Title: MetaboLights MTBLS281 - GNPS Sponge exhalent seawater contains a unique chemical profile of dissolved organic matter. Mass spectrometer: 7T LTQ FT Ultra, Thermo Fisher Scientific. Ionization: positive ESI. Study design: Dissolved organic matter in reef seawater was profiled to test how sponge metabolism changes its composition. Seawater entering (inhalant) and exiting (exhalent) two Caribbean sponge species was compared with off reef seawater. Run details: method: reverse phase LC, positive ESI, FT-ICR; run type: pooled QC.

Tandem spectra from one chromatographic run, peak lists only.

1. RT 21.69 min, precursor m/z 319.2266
203.246 4
217.089 6
229.136 3
257.144 5
259.286 4
261.100 4
273.212 21
275.189 9
277.121 4
283.123 16
289.180 4
291.162 6
301.171 100
302.074 7

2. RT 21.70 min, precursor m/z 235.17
159.206 7
161.032 5
165.063 7
175.206 23
177.084 5
179.093 44
189.175 15
191.066 5
193.171 14
193.949 10
199.209 5
207.074 13
217.084 100
218.079 8

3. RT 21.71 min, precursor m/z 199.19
83.936 19
96.881 14
111.111 15
122.089 24
138.915 10
143.003 12
153.081 19
155.010 11
157.092 29
158.042 11
163.027 26
171.116 24
181.050 100
182.051 11

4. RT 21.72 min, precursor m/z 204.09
121.934 3
125.996 49
137.940 12
144.012 5
147.055 3
162.076 11
163.078 4
167.929 33
175.095 4
176.147 8
183.013 5
186.002 100
187.122 3
189.155 5

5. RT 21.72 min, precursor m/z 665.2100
274.099 16
317.026 25
403.333 86
404.210 16
459.353 17
468.319 14
537.274 100
602.336 18
603.160 23
604.323 17
605.443 15
629.008 13
637.575 29
647.100 40

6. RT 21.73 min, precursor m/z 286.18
156.051 8
174.111 8
183.950 76
185.069 7
189.923 7
226.211 28
230.019 7
241.071 10
242.094 8
244.187 15
254.170 8
258.141 16
268.001 100
269.081 27

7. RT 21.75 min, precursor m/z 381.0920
189.010 8
217.253 6
235.055 10
278.960 17
307.053 14
309.094 25
317.238 6
334.775 10
337.318 6
344.249 6
345.084 13
362.182 8
362.991 100
371.678 6

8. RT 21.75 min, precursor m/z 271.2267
149.107 5
201.052 7
209.169 5
211.166 8
214.942 7
225.146 11
226.076 5
226.998 9
229.142 11
235.181 25
236.139 5
243.174 12
253.079 100
254.078 26

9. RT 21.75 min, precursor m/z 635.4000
463.307 34
498.710 15
507.235 11
529.231 10
537.943 10
577.052 17
589.776 11
591.330 34
592.180 14
598.920 31
599.506 12
609.834 12
617.193 100
618.285 18

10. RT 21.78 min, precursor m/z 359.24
230.987 8
231.949 6
239.281 6
299.201 6
301.141 5
313.183 11
314.171 10
315.053 8
316.115 12
323.310 9
331.157 6
340.419 24
341.203 100
342.185 20

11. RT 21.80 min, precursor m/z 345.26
163.148 4
189.006 5
197.062 5
217.117 100
218.172 7
289.075 3
291.150 3
299.149 4
301.119 4
309.187 75
313.068 3
317.167 3
327.071 83
328.096 8

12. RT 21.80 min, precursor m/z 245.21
159.174 4
170.792 3
174.928 3
185.170 5
188.997 5
199.094 10
201.166 5
202.203 2
203.190 6
204.102 4
217.058 19
227.045 100
227.962 3
229.161 3

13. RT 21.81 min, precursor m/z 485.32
357.288 7
403.332 4
421.295 10
431.289 5
439.037 8
441.302 8
444.037 4
449.244 27
457.088 4
466.372 4
467.192 100
468.181 19
470.664 6
476.392 4

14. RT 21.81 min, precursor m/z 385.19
203.046 4
277.153 16
300.252 4
301.210 4
313.143 8
323.227 4
331.047 9
339.148 5
340.247 4
341.275 4
349.028 63
357.088 5
366.942 100
368.044 9

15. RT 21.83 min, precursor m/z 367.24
243.166 4
253.150 4
277.279 5
284.922 5
293.179 7
303.165 4
321.159 16
324.820 4
331.099 16
332.163 4
339.033 4
348.333 5
349.097 100
350.091 23

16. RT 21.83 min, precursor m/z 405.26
261.172 15
277.130 5
343.238 3
345.217 4
351.070 3
359.084 10
361.231 7
367.137 4
369.129 14
370.317 3
375.393 3
377.352 4
387.107 100
388.246 10

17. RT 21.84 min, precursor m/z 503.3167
303.337 6
331.109 25
375.247 7
403.215 7
413.301 8
415.019 5
440.203 6
456.889 5
459.159 15
467.300 18
481.116 9
485.089 100
486.093 20
490.835 5

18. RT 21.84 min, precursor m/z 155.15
94.910 20
99.065 4
108.859 28
110.006 4
110.955 13
112.012 9
112.990 53
125.119 8
127.013 27
136.996 100
137.938 19

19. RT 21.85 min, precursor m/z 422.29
308.248 2
320.095 2
333.196 3
337.185 2
358.223 3
359.248 3
362.371 2
369.223 5
378.265 4
385.797 2
387.178 82
390.335 2
404.178 37
405.076 100

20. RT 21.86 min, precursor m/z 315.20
185.196 4
205.048 6
213.143 5
227.119 4
241.204 15
242.966 4
254.204 5
259.094 5
269.153 24
270.185 8
279.263 9
287.234 10
296.991 100
298.165 4

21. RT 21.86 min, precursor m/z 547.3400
363.212 15
375.256 36
419.240 18
420.068 13
459.274 18
484.092 15
484.926 18
501.186 20
503.247 27
504.344 23
511.116 39
511.955 12
529.278 100
530.103 40

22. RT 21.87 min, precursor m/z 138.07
68.959 3
79.993 3
95.031 3
95.905 100
97.027 59
106.877 4
110.150 26
110.977 11
119.987 18
120.911 28

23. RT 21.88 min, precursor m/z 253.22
125.108 7
155.061 4
183.060 6
189.163 5
193.106 14
197.050 41
203.218 10
206.985 10
209.031 5
211.163 6
217.239 20
225.256 10
235.080 100
236.187 4

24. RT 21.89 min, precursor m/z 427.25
254.117 9
269.019 23
287.085 10
299.153 13
363.973 6
369.205 7
381.104 16
381.987 13
383.078 12
391.297 21
395.140 9
408.409 10
409.179 100
410.211 12

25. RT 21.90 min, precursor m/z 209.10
105.040 6
111.094 4
127.044 6
130.976 100
149.044 11
150.058 4
163.146 7
165.114 6
167.046 9
172.968 11
180.076 4
180.989 35
190.968 62
192.063 11

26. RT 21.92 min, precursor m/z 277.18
156.126 6
164.885 4
195.128 4
216.896 4
218.131 4
221.047 100
231.069 13
233.221 8
235.210 12
241.196 5
245.115 6
249.124 8
259.138 60
260.005 4

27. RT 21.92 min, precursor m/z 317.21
203.124 5
243.159 8
245.184 6
253.208 10
255.249 5
257.046 9
258.269 5
261.176 6
271.199 27
272.207 7
273.152 5
281.206 11
299.150 100
300.127 8

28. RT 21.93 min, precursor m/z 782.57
482.358 51
561.798 42
576.299 35
626.973 30
663.013 29
702.786 50
732.133 34
745.150 30
746.088 100
749.973 34
764.003 45
764.556 45
765.072 74
766.727 36

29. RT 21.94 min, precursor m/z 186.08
100.004 4
114.026 3
125.957 26
127.061 3
130.056 8
133.929 2
137.965 12
140.069 8
142.048 7
144.039 32
144.907 2
157.932 5
168.024 100
169.064 3

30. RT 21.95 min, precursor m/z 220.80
150.961 11
161.115 9
162.093 10
165.094 36
175.047 20
177.062 9
178.069 24
179.072 25
192.160 17
193.100 12
200.115 9
202.106 34
202.985 100
204.092 27

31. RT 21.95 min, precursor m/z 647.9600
519.359 27
568.244 12
586.336 32
601.255 16
602.030 20
603.128 32
604.283 11
610.895 21
612.361 13
628.856 16
629.377 100
630.322 48
638.794 15
639.332 13

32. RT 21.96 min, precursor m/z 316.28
230.196 9
241.949 9
244.088 7
254.291 8
256.176 15
257.206 13
270.170 22
271.141 25
280.037 12
281.294 6
288.332 20
295.764 10
298.061 100
299.126 40

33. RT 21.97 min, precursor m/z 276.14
159.078 10
191.173 10
204.234 12
215.179 9
220.168 11
230.103 26
231.196 17
231.990 14
234.037 13
257.312 9
258.148 100
259.119 31
261.969 12
276.142 82

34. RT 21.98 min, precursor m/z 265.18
163.102 1
167.094 2
179.038 1
181.069 14
182.018 100
183.043 2
205.033 3
219.115 2
221.097 2
223.094 2
223.858 1
229.034 1
233.181 2
247.074 18

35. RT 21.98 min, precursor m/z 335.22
177.069 4
195.139 3
246.995 3
255.243 4
273.208 3
277.329 5
278.889 4
289.266 9
291.249 3
293.210 5
299.156 10
307.093 4
317.060 100
318.021 11

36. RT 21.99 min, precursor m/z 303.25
173.203 4
207.067 3
215.081 2
243.264 4
245.124 3
247.147 3
257.124 12
258.142 4
259.036 2
261.096 3
267.111 9
275.104 3
285.157 100
286.198 6

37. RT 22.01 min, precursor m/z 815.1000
269.243 20
345.015 23
418.256 38
472.312 25
614.126 40
635.299 37
644.259 21
658.975 69
733.113 96
750.662 27
765.165 64
770.362 26
778.936 77
797.236 100

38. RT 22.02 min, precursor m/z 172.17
72.031 4
86.031 4
87.951 3
88.942 19
89.975 22
111.940 5
113.033 6
116.012 38
126.104 7
130.091 100
130.891 12
145.105 3
153.983 23
154.965 7

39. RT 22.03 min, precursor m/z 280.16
113.975 3
148.983 39
149.920 35
166.909 91
167.895 100
205.886 3
220.027 2
234.095 5
236.052 6
244.269 7
248.127 2
252.070 7
262.092 38
262.994 4

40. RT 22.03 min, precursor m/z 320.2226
144.948 3
146.119 4
157.195 6
188.039 25
192.225 2
206.117 17
229.963 3
232.118 3
260.113 3
274.208 12
284.354 4
292.346 3
302.126 100
303.199 5

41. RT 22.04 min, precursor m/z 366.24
285.038 8
302.237 17
320.067 23
320.727 7
321.240 11
323.295 7
330.242 8
331.079 8
336.051 8
345.238 6
347.235 8
348.190 100
349.044 82
349.938 7

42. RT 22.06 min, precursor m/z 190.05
95.937 2
117.073 2
122.005 2
126.052 3
132.121 2
133.071 2
134.104 3
148.079 6
148.891 100
153.987 1
161.176 3
161.984 7
169.050 4
172.074 18

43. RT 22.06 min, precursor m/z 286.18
167.047 7
184.046 100
185.072 6
204.199 5
226.073 10
226.772 4
239.217 5
240.139 12
242.187 6
250.256 3
254.073 17
267.285 3
268.119 74
269.151 10

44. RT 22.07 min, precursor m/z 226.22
144.044 100
166.121 1
169.975 2
180.002 2
184.054 2
184.906 3
190.994 1
197.173 1
198.009 2
208.027 11
209.086 2
211.156 1

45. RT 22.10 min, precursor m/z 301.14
170.901 68
188.960 81
201.167 16
219.210 9
240.216 10
241.052 24
243.166 11
245.115 12
255.079 19
255.960 9
259.194 9
265.247 12
282.167 15
283.080 100

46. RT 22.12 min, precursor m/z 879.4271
273.245 33
457.283 40
485.283 37
526.488 64
549.400 28
560.924 42
601.138 33
681.730 65
706.934 74
760.888 100
776.923 44
781.232 36
820.939 47
861.516 56

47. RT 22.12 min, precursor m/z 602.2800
175.114 2
323.133 100
324.129 73
384.331 1
474.405 1
489.472 1
543.557 2
546.188 3
556.144 1
557.363 1
560.904 3
583.469 2
584.283 12
585.354 4

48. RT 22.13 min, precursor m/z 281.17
148.960 15
149.978 24
151.090 19
166.904 27
167.926 51
168.951 100
221.127 8
235.204 18
245.259 13
249.122 45
253.221 4
262.306 8
263.074 70
263.925 12

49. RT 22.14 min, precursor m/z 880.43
397.871 12
426.037 6
441.373 7
471.202 8
546.423 13
602.130 25
707.027 8
754.081 19
762.532 24
763.792 9
818.123 8
837.312 23
852.227 18
862.263 100

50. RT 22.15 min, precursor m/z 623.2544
232.893 2
323.144 44
362.985 18
475.128 100
476.330 7
495.165 2
533.206 2
573.238 2
579.250 7
587.154 5
604.494 3
605.269 13
606.109 7
606.716 2

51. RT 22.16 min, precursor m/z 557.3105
279.030 17
411.266 24
429.169 32
475.161 13
489.479 15
494.112 14
495.222 31
503.184 17
521.224 32
524.806 21
526.738 15
538.459 22
539.204 100
540.369 42

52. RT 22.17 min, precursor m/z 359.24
225.253 6
265.285 6
297.311 6
299.177 15
313.208 16
314.077 8
315.368 11
316.211 8
323.121 17
331.011 13
337.281 6
340.091 22
341.127 100
342.111 36

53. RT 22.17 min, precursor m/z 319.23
176.085 3
217.204 4
221.280 4
227.198 3
233.048 3
255.217 7
259.238 7
273.195 17
275.158 6
276.117 3
277.232 4
283.148 6
301.104 100
302.078 6

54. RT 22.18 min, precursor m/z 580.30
301.085 43
302.118 38
349.373 12
453.379 12
493.317 25
519.328 19
527.211 11
535.256 17
537.085 14
545.210 15
549.913 13
561.177 12
562.219 100
563.059 48

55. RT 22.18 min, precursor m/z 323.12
175.065 88
180.190 7
209.068 8
210.866 13
260.260 7
263.129 8
267.206 10
278.205 8
279.072 24
287.129 13
294.980 7
304.228 13
305.091 100
306.228 12

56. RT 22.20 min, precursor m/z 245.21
163.077 9
171.188 4
173.142 4
181.040 12
185.118 11
186.061 4
187.087 4
199.037 100
203.156 9
204.010 8
209.131 4
217.188 12
227.109 82
228.149 18

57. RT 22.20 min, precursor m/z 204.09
84.097 2
125.967 47
136.030 2
138.050 6
143.988 3
148.054 2
162.194 5
163.139 6
168.037 34
176.102 6
177.141 2
185.942 100
187.130 11
197.017 2

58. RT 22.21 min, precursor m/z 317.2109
148.970 15
149.943 10
162.165 8
175.098 12
176.076 21
202.157 5
254.276 13
262.203 4
271.222 5
272.140 100
274.150 5
275.181 4
300.171 42
301.096 10

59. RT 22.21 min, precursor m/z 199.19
69.055 15
82.080 11
84.018 22
96.971 17
98.052 17
101.062 16
122.008 18
143.135 15
153.173 12
157.096 34
171.078 26
181.071 100
182.108 20
184.175 17

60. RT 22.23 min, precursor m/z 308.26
151.005 4
161.099 6
179.092 100
229.068 5
248.189 10
249.106 5
260.264 6
262.121 10
263.174 8
266.169 5
266.959 6
280.141 7
290.145 57
291.131 29

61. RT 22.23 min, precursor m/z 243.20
155.045 3
157.112 5
183.173 6
187.212 4
197.134 5
198.131 4
199.016 5
199.947 4
201.062 7
207.087 12
215.156 7
225.051 100
226.059 11
234.081 3

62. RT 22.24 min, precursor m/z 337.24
201.199 3
209.077 4
233.214 5
239.234 3
275.176 6
276.997 8
291.258 15
292.182 3
301.246 12
305.264 6
309.047 6
319.177 100
320.218 10
321.281 3

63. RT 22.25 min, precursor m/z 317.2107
149.137 26
161.114 5
163.101 5
175.073 19
189.077 7
197.176 5
201.056 4
215.173 5
229.111 5
243.212 7
253.168 7
257.203 6
271.158 100
299.067 50

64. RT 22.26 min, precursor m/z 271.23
183.120 8
186.163 4
189.181 4
197.049 4
211.039 10
215.224 4
217.147 9
225.164 6
227.224 5
229.185 8
235.169 49
243.169 14
253.077 100
254.102 12

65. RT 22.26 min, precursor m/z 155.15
67.028 2
70.933 2
72.882 100
81.047 2
83.034 2
94.876 4
109.044 6
112.964 8
113.885 75
119.091 2
127.077 11
137.012 15
138.099 5
140.044 3

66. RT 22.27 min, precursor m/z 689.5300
313.224 14
432.108 12
561.179 19
609.094 19
627.234 14
628.736 13
645.383 18
654.135 21
655.342 11
661.357 13
671.225 100
671.985 16
672.575 21
680.030 29

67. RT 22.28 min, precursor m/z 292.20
219.179 12
235.988 2
246.083 1
248.110 1
249.204 74
250.161 100
260.211 3
274.164 7
275.104 1

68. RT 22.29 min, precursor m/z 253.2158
124.957 6
150.974 4
155.139 3
169.084 6
183.175 2
193.139 5
197.000 22
207.225 5
211.132 6
217.039 17
221.019 3
225.071 2
235.108 100
236.003 6

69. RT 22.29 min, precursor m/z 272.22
89.930 100
158.068 3
198.088 3
212.083 4
226.082 6
230.155 8
231.091 4
236.201 26
239.999 3
240.769 3
244.158 4
245.163 2
254.127 48
255.089 9

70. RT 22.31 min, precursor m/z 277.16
146.048 10
146.934 13
188.035 12
202.113 55
203.015 77
220.117 49
221.053 100
231.002 11
233.093 10
235.094 36
249.206 8
259.122 86
261.240 10
262.159 14

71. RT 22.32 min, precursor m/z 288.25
200.212 4
216.248 2
217.200 2
225.903 3
228.153 4
230.122 2
242.260 6
246.144 2
252.283 5
253.144 78
260.161 3
261.270 2
270.183 42
271.036 100

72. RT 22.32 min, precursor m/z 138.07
95.024 20
95.883 85
96.940 100
107.132 4
109.046 6
110.060 48
111.021 20
120.003 29
120.951 34

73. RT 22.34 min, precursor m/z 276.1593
145.972 16
160.027 7
187.974 14
202.089 100
203.177 4
216.136 3
220.034 82
221.151 2
230.221 2
234.096 2
248.165 1
258.036 11
259.119 3
261.132 10

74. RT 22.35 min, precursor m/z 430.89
209.105 23
303.243 15
318.916 36
320.891 100
369.187 13
371.091 11
373.211 11
384.302 8
385.016 20
387.374 13
393.156 8
395.172 24
412.199 95
413.110 71

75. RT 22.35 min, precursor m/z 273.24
89.921 97
90.885 30
199.052 6
203.133 8
214.023 13
215.111 10
216.216 5
227.054 12
229.221 6
231.080 10
237.017 12
245.076 15
255.054 100
256.026 10

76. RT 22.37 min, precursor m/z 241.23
128.940 3
165.020 8
169.088 4
182.164 4
184.991 5
195.151 15
196.152 5
197.174 11
199.135 11
200.011 6
209.132 4
213.104 8
222.984 100
224.140 15

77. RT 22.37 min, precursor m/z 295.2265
149.085 87
201.040 6
209.160 6
221.038 6
231.094 8
235.055 5
239.181 5
241.179 14
249.160 12
251.208 6
259.134 22
267.067 7
277.116 100
278.034 9

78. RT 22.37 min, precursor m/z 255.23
130.133 5
149.054 4
151.009 4
157.034 4
171.026 5
185.230 6
195.100 7
199.179 6
209.111 9
211.173 4
213.181 8
219.242 16
237.115 100
238.113 6

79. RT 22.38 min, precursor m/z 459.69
371.176 6
397.370 7
399.233 12
401.253 5
406.096 5
413.206 7
414.264 8
415.205 13
416.353 8
423.210 10
431.121 5
441.176 100
442.064 29
450.222 7

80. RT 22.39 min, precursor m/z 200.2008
75.002 10
87.989 100
88.934 67
100.095 8
101.980 68
102.916 72
116.022 25
117.023 43
131.108 17
145.141 27
159.131 28
159.878 15
173.065 18
182.989 35

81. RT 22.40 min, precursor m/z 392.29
148.924 26
167.114 6
281.880 6
293.045 6
332.202 7
334.156 12
346.315 15
348.355 15
356.360 10
360.321 5
364.402 7
373.670 6
374.228 100
375.259 32

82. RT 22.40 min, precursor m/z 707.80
361.242 12
538.888 16
592.564 13
620.338 12
627.258 35
633.129 17
647.475 17
649.213 13
663.801 16
679.416 31
683.065 70
689.322 100
690.110 47
690.974 18

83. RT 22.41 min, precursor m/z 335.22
151.170 4
195.101 12
204.944 6
249.131 5
257.092 5
271.273 5
275.187 9
289.109 14
290.208 6
293.258 9
299.086 14
307.118 5
317.134 100
318.128 11

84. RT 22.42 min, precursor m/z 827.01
251.121 16
439.223 28
479.481 19
594.202 22
618.087 24
623.104 25
747.171 16
765.411 45
782.356 53
790.748 19
791.586 22
796.835 16
808.248 100
809.326 22

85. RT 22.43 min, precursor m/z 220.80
136.114 10
161.050 10
163.085 16
175.007 21
176.106 15
177.028 22
178.157 16
179.016 27
192.051 17
193.121 16
202.062 76
203.034 100
204.118 24
205.116 9

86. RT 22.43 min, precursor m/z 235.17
146.966 9
150.868 9
161.035 8
165.132 7
173.168 6
175.059 12
177.122 8
179.047 100
189.171 27
192.983 21
193.807 7
207.021 13
217.139 95
218.106 11

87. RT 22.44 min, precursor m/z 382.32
266.185 10
284.143 8
300.291 15
310.077 9
319.087 7
322.285 11
323.942 7
336.219 15
337.047 15
338.322 13
346.084 13
359.287 6
364.124 100
365.118 39

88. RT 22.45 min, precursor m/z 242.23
109.031 7
131.054 6
172.120 10
196.111 18
198.087 6
203.173 6
206.056 13
206.913 7
211.972 7
213.038 5
214.104 18
224.146 100
224.969 23
226.996 10

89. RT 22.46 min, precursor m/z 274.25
130.929 11
196.065 11
200.173 12
214.175 10
215.257 9
216.047 12
228.200 20
229.185 12
230.234 8
232.118 8
233.125 9
246.126 23
256.048 100
257.099 16

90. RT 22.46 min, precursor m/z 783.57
374.151 20
431.073 21
574.260 25
593.571 22
595.309 20
607.106 35
653.381 33
707.418 18
723.375 16
725.241 35
735.738 48
739.227 18
765.355 100
766.001 28

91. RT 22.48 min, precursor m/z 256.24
171.149 4
186.077 5
196.206 3
197.129 6
210.211 5
212.264 5
213.155 5
214.079 5
215.092 3
220.163 19
228.270 7
238.185 100
239.150 9
241.241 4
